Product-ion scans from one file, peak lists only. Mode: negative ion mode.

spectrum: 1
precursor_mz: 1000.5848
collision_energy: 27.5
x: [71.421,71.425,75.571,110.053,124.273,154.658,165.628,214.516,279.412,326.932]
RelativeIntensity: [70,100,56,56,55,59,54,57,56,59]

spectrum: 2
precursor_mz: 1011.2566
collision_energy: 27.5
x: [227.035,253.050,255.030,267.030,284.033,361.072,447.093,539.099,701.151,1011.255]
RelativeIntensity: [14,14,41,13,14,32,23,22,100,22]

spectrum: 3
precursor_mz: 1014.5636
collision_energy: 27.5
x: [92.661,160.841,250.693,825.425]
RelativeIntensity: [87,96,83,100]

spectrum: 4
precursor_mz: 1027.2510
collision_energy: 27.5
x: [227.035,253.051,255.030,267.030,284.032,361.072,447.093,539.098,701.151,1027.251]
RelativeIntensity: [15,25,45,13,17,31,29,22,100,23]

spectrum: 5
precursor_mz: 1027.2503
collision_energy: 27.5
x: [227.035,253.051,255.030,284.033,361.072,447.093,539.099,583.109,701.151,1027.252]
RelativeIntensity: [19,35,42,24,26,30,24,18,100,23]

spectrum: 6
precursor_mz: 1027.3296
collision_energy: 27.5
x: [119.050,227.035,255.030,284.033,285.039,313.072,389.182,433.113,593.151,594.155]
RelativeIntensity: [9,29,48,72,12,30,13,26,100,10]

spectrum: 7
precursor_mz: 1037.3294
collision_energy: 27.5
x: [183.081,198.069,226.063,227.071,256.074,389.124,390.127,457.114,475.124,1037.328]
RelativeIntensity: [21,4,30,100,7,57,4,56,11,7]

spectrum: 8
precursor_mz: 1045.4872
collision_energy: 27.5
x: [151.004,178.999,227.035,228.039,255.030,256.036,284.033,285.039,593.151,594.154]
RelativeIntensity: [2,1,35,2,55,5,75,11,100,8]

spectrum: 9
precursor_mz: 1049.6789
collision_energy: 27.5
x: [78.959,152.996,168.043,224.069,242.079,255.233,256.236,480.309,481.313,554.347]
RelativeIntensity: [16,2,3,8,2,93,5,100,7,4]

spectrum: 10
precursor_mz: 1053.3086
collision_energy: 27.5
x: [88.988,115.055,145.030,160.016,161.061,175.040,187.040,337.094,473.144,695.224]
RelativeIntensity: [100,2,2,1,2,2,4,1,3,4]

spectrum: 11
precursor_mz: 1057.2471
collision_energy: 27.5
x: [151.004,243.030,255.030,271.025,284.033,300.027,301.035,463.088,464.091,593.152]
RelativeIntensity: [9,8,24,45,5,81,37,100,6,5]

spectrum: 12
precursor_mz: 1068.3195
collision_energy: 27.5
x: [115.055,161.061,187.040,473.145,474.148,515.162,522.113,737.231,738.231,1068.323]
RelativeIntensity: [20,16,45,84,11,11,6,100,18,8]

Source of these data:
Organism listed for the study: Arundina graminifolia
Instrument: Q Exactive
Title: Reference metabolome of Arundina graminifolia, several tissues, redundant spectra removed
